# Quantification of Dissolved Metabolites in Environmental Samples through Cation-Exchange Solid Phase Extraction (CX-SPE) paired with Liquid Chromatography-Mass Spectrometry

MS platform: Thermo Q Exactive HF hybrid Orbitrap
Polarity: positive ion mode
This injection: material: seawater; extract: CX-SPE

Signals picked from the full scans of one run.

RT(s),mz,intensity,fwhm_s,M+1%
484,156.077,2.9e5,4,-
484,114.067,2.9e5,3,-
484,143.118,2.6e5,3,-
484,138.066,2.5e5,4,-
484,96.045,2.5e5,5,-
484,207.124,2.4e5,3,-
484,108.056,2.4e5,4,-
484,232.120,2.2e5,5,-
484,231.134,2.2e5,102,-
484,184.108,2.1e5,4,-
484,71.061,2.1e5,4,-
484,239.065,2.1e5,3,-
484,176.093,2.1e5,3,-
484,222.135,2.1e5,4,-
484,180.113,2.1e5,4,-
484,153.077,2.1e5,4,-
484,123.092,2.1e5,4,-
484,157.097,2.0e5,5,-
484,189.114,1.9e5,4,-
484,182.153,1.8e5,4,-
484,134.071,1.8e5,4,-
484,233.115,1.7e5,3,-
484,234.135,1.7e5,4,-
484,188.093,1.6e5,5,-
484,195.088,1.6e5,3,-
484,153.102,1.6e5,4,-
484,144.077,1.5e5,5,-
484,162.103,1.5e5,4,-
484,229.119,1.5e5,5,-
484,96.056,1.5e5,5,-
484,139.123,1.4e5,5,-
484,381.110,1.4e5,4,-
484,69.045,1.4e5,5,-
484,198.124,1.3e5,6,-
484,151.087,1.2e5,5,-
485,102.067,7.6e5,3,-
485,60.058,4.0e5,36,-
485,99.056,3.8e5,5,-
485,152.082,2.9e5,4,-
485,216.124,1.8e5,4,-
486,60.045,6.1e5,19,-
486,340.083,2.4e5,431,-
487,139.050,1.1e6,13,8
492,197.040,1.9e5,9,-
492,199.038,1.7e5,9,-
493,148.097,1.3e5,23,-
496,138.055,3.6e5,15,10
497,125.082,2.3e5,10,-
503,72.081,4.7e5,17,-
504,60.045,6.0e5,17,-
508,180.984,1.8e5,22,-
509,126.137,8.5e5,12,6
509,80.132,4.2e5,11,6
509,447.159,1.3e5,162,-
510,127.050,1.3e5,13,-
513,138.974,9.2e5,22,2
513,87.092,1.9e6,4,-
513,111.092,1.3e6,4,5
513,101.071,1.0e6,4,-
513,73.077,1.0e6,4,-
513,97.077,9.3e5,4,-
513,98.072,8.9e5,4,-
513,141.074,8.3e5,4,7
513,85.077,4.0e5,4,-
513,126.103,3.6e5,4,-
513,113.108,3.4e5,4,-
513,114.103,2.8e5,3,-
513,142.080,2.7e5,3,-
513,122.072,2.6e5,4,-
513,136.087,2.3e5,4,-
513,129.102,2.3e5,4,-
513,140.082,2.2e5,4,-
513,154.098,2.1e5,4,-
513,137.082,1.9e5,3,-
513,151.098,1.8e5,5,-
513,115.087,1.8e5,4,-
513,102.067,1.7e5,4,-
513,127.087,1.5e5,4,-
513,99.092,1.5e5,4,-
513,103.087,1.4e5,4,-
513,123.067,1.4e5,3,-
513,163.098,1.4e5,6,-
513,153.114,1.3e5,3,-
513,138.103,1.3e5,4,-
513,168.113,1.3e5,4,-
513,112.051,1.3e5,20,-
519,271.152,1.5e5,218,-
522,95.025,3.1e5,7,-
523,155.054,1.7e6,12,5
523,177.036,7.7e5,12,4
523,113.035,2.7e5,10,-
523,294.202,1.8e5,14,-
524,236.149,2.3e6,15,12
525,152.057,2.9e5,11,7
528,60.045,6.8e5,8,-
530,122.081,1.3e6,12,4
530,100.113,1.4e5,612,-
533,445.165,1.7e6,178,16
533,270.148,1.5e6,252,-
533,339.621,1.8e5,115,-
